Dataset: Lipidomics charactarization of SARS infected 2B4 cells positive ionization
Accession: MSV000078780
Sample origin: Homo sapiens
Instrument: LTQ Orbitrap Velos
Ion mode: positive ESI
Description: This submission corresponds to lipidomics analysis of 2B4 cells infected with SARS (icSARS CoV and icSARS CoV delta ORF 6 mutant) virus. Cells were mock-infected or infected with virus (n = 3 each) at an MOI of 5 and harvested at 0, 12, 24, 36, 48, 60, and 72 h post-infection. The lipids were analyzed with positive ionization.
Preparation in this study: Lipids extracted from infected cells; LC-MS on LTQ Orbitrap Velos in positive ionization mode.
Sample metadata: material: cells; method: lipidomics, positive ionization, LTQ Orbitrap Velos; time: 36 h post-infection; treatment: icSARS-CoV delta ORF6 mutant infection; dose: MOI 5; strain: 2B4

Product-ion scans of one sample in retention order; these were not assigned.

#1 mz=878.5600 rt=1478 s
strong (>30%): 860.6015
medium (5-30%): 184.0145 287.0026 510.4857 693.6668 712.5135 842.6301 843.5726 844.5774 861.5006

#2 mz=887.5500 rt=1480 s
strong (>30%): 627.5289
medium (5-30%): 625.5396 626.5624 869.5609
weak (<5%): 628.2139

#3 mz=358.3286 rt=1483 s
strong (>30%): 272.2547 298.2865
medium (5-30%): 87.0537 270.2147 302.2771 340.2316
weak (<5%): 299.3511 301.0957

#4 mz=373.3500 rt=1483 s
strong (>30%): 129.0901 270.2772 271.2805 373.3477
medium (5-30%): 130.0934

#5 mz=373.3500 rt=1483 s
strong (>30%): 129.0506 270.2566 271.2534
medium (5-30%): 130.0498 357.0045
weak (<5%): 355.2564

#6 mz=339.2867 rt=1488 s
strong (>30%): 247.2252 265.2350 282.1515 283.1702 321.2677 323.2042 339.2827
medium (5-30%): 135.0906 311.2212 324.2035

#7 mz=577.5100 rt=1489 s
strong (>30%): 239.1802 265.2084 321.2556 559.4097
medium (5-30%): 237.2012 247.1865 320.2610 503.4731 521.3513 560.4283

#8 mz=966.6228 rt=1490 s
strong (>30%): 763.4536 781.4139 785.5089 803.4575 819.5638 837.5386 841.5733 859.6644 897.6393 931.6315

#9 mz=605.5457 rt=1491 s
strong (>30%): 605.5371
medium (5-30%): 247.1764 265.1933 267.2132 321.2408 531.5496 587.4500
weak (<5%): 266.1896 549.4770 588.5095

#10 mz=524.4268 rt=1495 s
strong (>30%): 506.4092 524.4207
medium (5-30%): 270.2374 342.1807 507.4086
weak (<5%): 195.0507 281.1269

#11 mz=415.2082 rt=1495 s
strong (>30%): 119.0346
medium (5-30%): 126.9730 133.0032 277.0695 295.0822 397.3066

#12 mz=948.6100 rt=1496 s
strong (>30%): 819.5475 931.7379
medium (5-30%): 679.4824 688.5099 707.3643 763.3841 857.6220 913.6937 930.6134
weak (<5%): 875.6508

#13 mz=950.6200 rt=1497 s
strong (>30%): 690.5952 765.5439 821.5381 890.7252 932.6572 933.6732
medium (5-30%): 475.3948 476.3309 859.4648 915.5991

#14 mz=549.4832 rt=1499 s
strong (>30%): 219.1666 237.1821 239.1812 265.1953 313.2472 341.2803 460.9442 531.3874 540.8713
medium (5-30%): 513.3553

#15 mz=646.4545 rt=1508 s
strong (>30%): 132.0271 628.4849 629.4274 646.4528
medium (5-30%): 184.0722 437.4369 503.2654 590.4777 611.2765 637.6075

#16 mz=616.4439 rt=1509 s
strong (>30%): 598.2990 599.3866 607.3147 608.0222
medium (5-30%): 328.2693 341.3376 515.4148 560.3281 580.3690 581.4374

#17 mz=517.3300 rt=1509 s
strong (>30%): 460.2877 461.2289
medium (5-30%): 404.2166 459.3741
weak (<5%): 405.2065

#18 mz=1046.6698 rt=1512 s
strong (>30%): 272.3215 282.2620 804.7230 959.4218 1028.1908 1028.8768
medium (5-30%): 385.3491 766.6093 859.4877 933.7415

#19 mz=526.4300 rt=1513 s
strong (>30%): 270.2777 271.2810 507.4212 526.4348
medium (5-30%): 195.1352 196.1399 239.8362 266.8680 466.7677 508.4291

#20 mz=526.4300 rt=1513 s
strong (>30%): 507.5196
medium (5-30%): 270.3034 271.3061 508.4913

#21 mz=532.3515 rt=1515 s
strong (>30%): 476.2972
medium (5-30%): 420.2274 474.3485 475.2861 497.4062 514.3849 515.3126
weak (<5%): 391.2680 513.4144

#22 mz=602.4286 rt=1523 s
strong (>30%): 313.2493 314.2583 345.2603 346.2571
medium (5-30%): 239.1837 271.2081 289.2319 319.1921 339.2768 585.3560

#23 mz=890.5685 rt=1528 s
strong (>30%): 872.6407
medium (5-30%): 286.9221 505.2796 506.3156 609.5342 630.6584 631.5048 705.5720 834.6644 855.6865

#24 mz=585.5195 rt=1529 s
strong (>30%): 203.1213 269.1862
medium (5-30%): 225.1556 271.1891 281.2342 287.1926 297.1107 298.1681 299.2398 353.3076

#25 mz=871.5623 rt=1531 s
strong (>30%): 283.0164
medium (5-30%): 184.0722 205.2437 419.2558 475.3243 494.9627 581.0098 589.5103 611.5355 846.0408

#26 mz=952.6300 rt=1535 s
strong (>30%): 767.4208 822.5432 823.4839
medium (5-30%): 711.3376 749.4659 766.4573 805.4971 861.5521 879.3651 917.6051

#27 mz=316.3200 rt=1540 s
strong (>30%): 297.2855 298.2693
medium (5-30%): 270.2204 296.2924

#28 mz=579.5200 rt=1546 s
strong (>30%): 579.5219
medium (5-30%): 239.1870 240.1848 265.2134 266.2271 267.2168 322.2498
weak (<5%): 247.1789 248.2043 505.4789

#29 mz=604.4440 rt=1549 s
strong (>30%): 265.2368 321.2843
medium (5-30%): 135.0744 149.0837 247.2229 266.2345 322.2973 529.5553 530.5376 586.5040

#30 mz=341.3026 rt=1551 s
strong (>30%): 267.2341 285.2541 341.2999
medium (5-30%): 81.0780 95.0753 97.0989 109.0814 111.0943 123.0842 137.0733

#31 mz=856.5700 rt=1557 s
strong (>30%): 183.9992 838.6591 839.6313
medium (5-30%): 496.3256 545.3848 577.5143 599.5463 671.5717 820.6102 821.6103

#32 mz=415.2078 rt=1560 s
strong (>30%): 119.0575
medium (5-30%): 127.0041 133.0332 277.0898 295.1080 397.3145

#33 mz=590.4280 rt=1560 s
strong (>30%): 573.4071
medium (5-30%): 303.2171 313.2366 314.2712 420.2458 475.3065 476.3000 530.4503 534.3734 572.4225

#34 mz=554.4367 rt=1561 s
strong (>30%): 536.4388 554.4426
medium (5-30%): 270.2410 288.2405 344.2491 345.2486
weak (<5%): 326.2289 372.2293 428.3646 537.4269

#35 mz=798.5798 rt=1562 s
strong (>30%): 184.0718 327.2874
medium (5-30%): 95.0847 120.9655 313.2705 339.2857 340.2896 459.2434 460.2496 613.5142

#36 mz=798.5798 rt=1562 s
strong (>30%): 599.5444 613.5661
medium (5-30%): 459.2944 460.2795 780.5847

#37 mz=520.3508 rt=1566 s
strong (>30%): 226.1907 463.3534 464.2709 502.4241 503.3705
medium (5-30%): 210.2398 295.1510 338.2433 465.3401 501.4230

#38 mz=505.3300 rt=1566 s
strong (>30%): 448.2881 449.2710
medium (5-30%): 393.2068 469.2801
weak (<5%): 447.2936

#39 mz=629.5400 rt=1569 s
strong (>30%): 341.2889 342.2711 343.2603
medium (5-30%): 269.1802 270.1864

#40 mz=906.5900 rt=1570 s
strong (>30%): 646.6113 888.6013 889.6652
medium (5-30%): 283.0515 428.7644 628.7316 662.5081 846.6293 870.7031 874.5766

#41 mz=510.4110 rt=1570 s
strong (>30%): 492.4191
medium (5-30%): 270.2487 493.4002

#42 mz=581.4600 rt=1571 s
strong (>30%): 270.2646 271.2530
medium (5-30%): 337.1734 525.3510 562.4865 563.4984
weak (<5%): 371.0326

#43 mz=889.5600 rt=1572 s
strong (>30%): 628.5457 629.5641
medium (5-30%): 627.5408 871.6210

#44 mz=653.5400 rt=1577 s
strong (>30%): 341.2713 367.2682 369.2551
medium (5-30%): 171.0504 185.0642 201.0897 213.0952 267.2082 342.2573 597.3723

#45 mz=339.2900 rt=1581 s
strong (>30%): 247.2251 265.2444 283.1611 321.2677 339.2870
medium (5-30%): 95.0785 109.1164 121.0623 135.0860 149.1095

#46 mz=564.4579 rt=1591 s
strong (>30%): 270.2505 546.4799
medium (5-30%): 321.1917

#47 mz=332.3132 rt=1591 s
strong (>30%): 122.0414 284.3529 314.3732
medium (5-30%): 276.1736 296.3596 297.1472 315.2539
weak (<5%): 277.0073

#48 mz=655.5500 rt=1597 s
strong (>30%): 171.0523 185.0655 341.2723 342.2684 369.2487 370.2478 521.3938 599.3422 637.4467 638.2856

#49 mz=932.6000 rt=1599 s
strong (>30%): 287.0329 627.6688 747.4663 914.5904 932.5909
medium (5-30%): 691.4387 859.6564 876.6501 903.6172 915.4672

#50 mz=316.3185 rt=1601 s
strong (>30%): 270.1815 298.2610
medium (5-30%): 106.1355 259.2554 260.1820 299.2312

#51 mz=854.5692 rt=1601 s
strong (>30%): 184.0719
medium (5-30%): 259.1674

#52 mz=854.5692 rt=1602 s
strong (>30%): 184.0798 259.1080 544.3422 655.5629 836.6230 837.7218
medium (5-30%): 669.6666 794.5564 818.5170 819.4575

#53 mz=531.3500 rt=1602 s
strong (>30%): 345.1588 401.2207 457.2834
medium (5-30%): 269.0918 325.1541 362.1568 363.1636 418.2189 419.1906 419.2292

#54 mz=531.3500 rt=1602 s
strong (>30%): 513.3363
medium (5-30%): 457.3027 474.3156 475.2584

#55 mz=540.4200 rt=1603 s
strong (>30%): 270.2772 540.4172
medium (5-30%): 271.2805 288.2874 358.2191 484.3595 521.4362 522.4032
weak (<5%): 195.1366 296.1915

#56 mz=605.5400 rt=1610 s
strong (>30%): 265.2032 267.2179
medium (5-30%): 247.1801 266.2053 320.2410 321.2517 341.2647 342.2921 531.5343 549.4650

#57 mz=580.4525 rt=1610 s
strong (>30%): 270.2231 562.4588 580.4451
medium (5-30%): 337.1646
weak (<5%): 270.8394 547.4655

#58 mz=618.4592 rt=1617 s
strong (>30%): 265.1935 279.2262 531.3423 600.3817 601.4767
medium (5-30%): 280.3139 335.2531 342.2790 343.2703 562.4592

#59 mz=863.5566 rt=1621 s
strong (>30%): 652.5861 678.5764 845.6228
medium (5-30%): 510.4298 511.4218 539.2672 603.5567 649.5923 677.6264 834.6287

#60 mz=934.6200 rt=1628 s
strong (>30%): 674.4889 916.6034
medium (5-30%): 282.9796 286.9949 673.5424 749.4951 878.6329 898.6194 899.5840 917.4133

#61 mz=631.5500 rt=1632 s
strong (>30%): 345.2991 346.2957
medium (5-30%): 163.1184 267.2553 268.2466 289.2522 290.2552 342.3381 347.2902 556.5568

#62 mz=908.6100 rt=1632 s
strong (>30%): 648.5070 650.5825 879.6882 890.6223
medium (5-30%): 282.9633 628.5032 647.6541 649.5123 683.6195 891.5812

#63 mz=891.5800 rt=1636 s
strong (>30%): 631.5914 873.6160
medium (5-30%): 629.5701 630.5849 706.6973 831.6687 847.7232 862.5649 874.6271
weak (<5%): 609.6352

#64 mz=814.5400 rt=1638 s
strong (>30%): 629.5423
medium (5-30%): 627.5574 628.6170 796.5870
weak (<5%): 630.1828

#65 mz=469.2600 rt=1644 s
strong (>30%): 399.1652 433.2667 469.2572
medium (5-30%): 413.2466
weak (<5%): 451.3330

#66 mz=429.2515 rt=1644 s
strong (>30%): 373.1842
medium (5-30%): 341.0098 411.3092

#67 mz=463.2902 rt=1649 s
strong (>30%): 363.1946 427.3333
medium (5-30%): 407.2166 433.2636 445.2845
weak (<5%): 196.9889

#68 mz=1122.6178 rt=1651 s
strong (>30%): 857.4860
medium (5-30%): 289.1358 573.3449 759.4556 909.5344 989.5805 1007.5505 1105.6890
weak (<5%): 741.4067

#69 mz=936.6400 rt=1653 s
strong (>30%): 750.4550 751.4039
medium (5-30%): 676.5383 694.3806 695.3588 732.4589 733.4265 807.4928 845.5447 901.5971

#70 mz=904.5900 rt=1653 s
strong (>30%): 868.7286 886.6821 887.7564
medium (5-30%): 385.2812 520.3028 605.5984 629.6898 644.5588 748.6107 844.3645

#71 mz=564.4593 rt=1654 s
strong (>30%): 270.2802 546.4971
medium (5-30%): 321.1898 382.2723 458.1927 547.4378

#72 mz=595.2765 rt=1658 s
strong (>30%): 239.1790 578.2430
medium (5-30%): 321.9797 577.5738

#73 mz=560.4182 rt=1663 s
strong (>30%): 504.3845 542.3666 543.4590 560.4265
medium (5-30%): 251.1026 417.2676 500.4491 514.4369 524.3686 525.2974

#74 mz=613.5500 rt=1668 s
strong (>30%): 203.1179 269.1736 327.2568 557.3372
medium (5-30%): 253.2091 271.2437 287.2159 309.2259 381.3135 595.4084

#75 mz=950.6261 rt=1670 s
strong (>30%): 709.3284 765.3514
medium (5-30%): 653.2715 691.2600 747.4386 803.5119 821.3790
weak (<5%): 597.1847 859.6152

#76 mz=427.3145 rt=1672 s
strong (>30%): 327.1930
medium (5-30%): 371.2249 397.3067 409.2908
weak (<5%): 345.2106

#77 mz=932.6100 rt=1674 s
strong (>30%): 841.5408 859.5852 897.7177 914.5963
medium (5-30%): 259.2654 287.0515 747.4715 802.8839 803.5541 915.6746

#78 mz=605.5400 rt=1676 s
strong (>30%): 605.5334
medium (5-30%): 247.1833 265.1869 267.1940 293.2137 321.2255 531.5201
weak (<5%): 266.1659 342.2415 549.4424

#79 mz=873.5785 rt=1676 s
strong (>30%): 184.0720 283.0172
medium (5-30%): 185.0759 193.1303 261.0352 269.2222 287.2335 471.2364 591.5260 663.8472

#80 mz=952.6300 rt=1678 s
strong (>30%): 710.3971 711.3833 766.4534 767.4236
medium (5-30%): 654.3464 655.3093 709.4095 748.5150 749.4308 823.4892

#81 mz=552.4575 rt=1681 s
strong (>30%): 534.4651 552.4622
medium (5-30%): 298.2886 535.4791
weak (<5%): 270.2205 281.1005 316.3710 342.2152 496.3397

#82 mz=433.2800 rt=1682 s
strong (>30%): 397.3042 433.2806
medium (5-30%): 321.1227 363.2029 377.1846
weak (<5%): 265.0605 315.2268 327.2269 351.2034

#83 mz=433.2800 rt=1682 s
strong (>30%): 363.2043 377.2005
medium (5-30%): 397.2988 415.3203

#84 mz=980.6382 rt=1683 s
strong (>30%): 785.5422 803.5109 841.6479 859.5242 897.6077
medium (5-30%): 259.0489 720.6668 915.6189 931.6078 962.6309

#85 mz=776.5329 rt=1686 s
strong (>30%): 591.5225
medium (5-30%): 577.5327 758.5630
weak (<5%): 183.9933 592.2101

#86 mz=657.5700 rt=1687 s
strong (>30%): 203.1278 341.2791 342.2758 371.2869 372.2813
medium (5-30%): 204.1087 267.2145 297.2137 298.2248 373.2668

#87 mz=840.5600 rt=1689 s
strong (>30%): 655.5786
medium (5-30%): 653.5819 654.6051 822.5835

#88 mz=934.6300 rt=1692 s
strong (>30%): 749.3734
medium (5-30%): 527.3411 674.5791 693.3148 731.4283 787.5708 805.4334 843.5412 899.6379
weak (<5%): 861.5379

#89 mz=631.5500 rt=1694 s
strong (>30%): 341.2966 342.2941 343.2889
medium (5-30%): 265.2330 271.2100 272.1938 293.2669 345.2835 346.2697
weak (<5%): 349.3006

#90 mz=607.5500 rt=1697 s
strong (>30%): 607.5444
medium (5-30%): 248.1862 265.2167 266.2162 267.2274 268.2144 321.2516 322.2383 532.5547 589.4662

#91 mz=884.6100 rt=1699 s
strong (>30%): 866.5927
medium (5-30%): 183.9525 282.9799 508.4183 603.6575 624.6033 625.5037 627.4598 848.5718 867.5156

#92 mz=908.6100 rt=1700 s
strong (>30%): 648.5328 650.5322 879.6008 890.6651
medium (5-30%): 282.9936 628.5496 647.5635 683.6274 712.6417 891.6636

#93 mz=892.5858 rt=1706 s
strong (>30%): 557.2739 707.3299 745.4361 763.3785 819.3923
medium (5-30%): 501.1857 651.2502 689.3790 801.4797 857.5601

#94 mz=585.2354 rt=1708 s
strong (>30%): 568.1898
medium (5-30%): 211.1444 339.9846

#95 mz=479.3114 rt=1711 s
strong (>30%): 423.2537 479.3137
weak (<5%): 293.1003 461.3426

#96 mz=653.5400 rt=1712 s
strong (>30%): 341.2688 367.2682 369.2406 597.3181 635.4935
medium (5-30%): 185.0668 199.0859 201.0983 267.1867 342.2576

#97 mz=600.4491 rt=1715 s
strong (>30%): 313.2378 314.2491 544.3939
medium (5-30%): 263.2186 269.1668 270.2302 543.3754 582.3836 583.4260

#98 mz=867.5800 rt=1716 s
strong (>30%): 656.6403 682.6185 849.6044
medium (5-30%): 184.0823 607.5724 627.6057 689.5494 729.6749 769.6495 831.4821

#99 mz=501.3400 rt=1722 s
strong (>30%): 191.1416 444.2702 445.2752
medium (5-30%): 255.1123 388.2090 389.2120 401.1767 427.2362 463.2927 465.2887

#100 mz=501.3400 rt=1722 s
strong (>30%): 444.2913 445.2767
medium (5-30%): 443.3369

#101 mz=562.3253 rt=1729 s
strong (>30%): 252.1111 311.1163 328.1306 506.2366 516.3261 544.4194
medium (5-30%): 206.0812 255.0341 503.3199 545.4471

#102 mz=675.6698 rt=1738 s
strong (>30%): 184.0719
medium (5-30%): 185.0753 186.0763

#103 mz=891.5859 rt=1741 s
strong (>30%): 631.5711 706.6107 873.7238
medium (5-30%): 507.3306 607.3181 630.8455 845.5366 862.6611 874.7246 891.5730

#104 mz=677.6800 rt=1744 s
strong (>30%): 338.3227 339.3354 340.3236
medium (5-30%): 184.0358 617.4175 621.3783 660.4608
weak (<5%): 321.3663 659.5302

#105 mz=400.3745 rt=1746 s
strong (>30%): 129.0533 298.2860
weak (<5%): 382.3145

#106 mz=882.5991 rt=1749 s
strong (>30%): 622.5129 795.5693 864.5496
medium (5-30%): 184.0195 282.9871 544.3326 621.5801 623.5720 627.5264 865.6270

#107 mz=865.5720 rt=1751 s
strong (>30%): 680.5795 847.6930
medium (5-30%): 605.5880 653.7511 654.5950 679.6258 764.5231 819.4885 846.7137 848.6608

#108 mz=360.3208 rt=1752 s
strong (>30%): 360.3205
weak (<5%): 91.0532 152.1746 200.8772 231.0053 240.7445 260.7405 268.2980 298.3090 341.3542

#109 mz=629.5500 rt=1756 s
strong (>30%): 341.2838
medium (5-30%): 271.2011 342.2879 343.2877 345.2564
weak (<5%): 289.2086

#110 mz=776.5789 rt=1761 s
strong (>30%): 184.0064 591.5389 758.5768
medium (5-30%): 577.5446
weak (<5%): 592.1693 759.3066

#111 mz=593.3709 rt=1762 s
strong (>30%): 537.3481 575.5000
medium (5-30%): 298.2918 459.3314 481.2302 519.3724 547.4600 576.4338 584.8215 585.4875

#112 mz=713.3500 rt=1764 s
strong (>30%): 578.4683 579.4604 696.3281
medium (5-30%): 650.3547 657.3746 695.4077
weak (<5%): 577.6848 639.4033

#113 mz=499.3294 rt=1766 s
strong (>30%): 387.2052 443.2674 499.3298
medium (5-30%): 331.1433

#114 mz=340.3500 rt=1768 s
strong (>30%): 304.3283 322.3442 323.3476
medium (5-30%): 305.3176

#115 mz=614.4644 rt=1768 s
strong (>30%): 327.2555 328.2551 481.3073 596.2888 597.3857
medium (5-30%): 269.1923 270.2322 275.0987 558.2994 579.4247

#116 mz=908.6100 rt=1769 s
strong (>30%): 648.6007 890.7319 908.6234
medium (5-30%): 255.2066 283.0464 626.6625 647.5423 650.6263 879.5037 891.7658

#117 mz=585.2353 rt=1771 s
strong (>30%): 568.0910
medium (5-30%): 211.1429 298.2428 339.9630 529.3560 566.4352
weak (<5%): 297.1826

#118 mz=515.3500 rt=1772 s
strong (>30%): 458.3164 459.2271
medium (5-30%): 457.3836
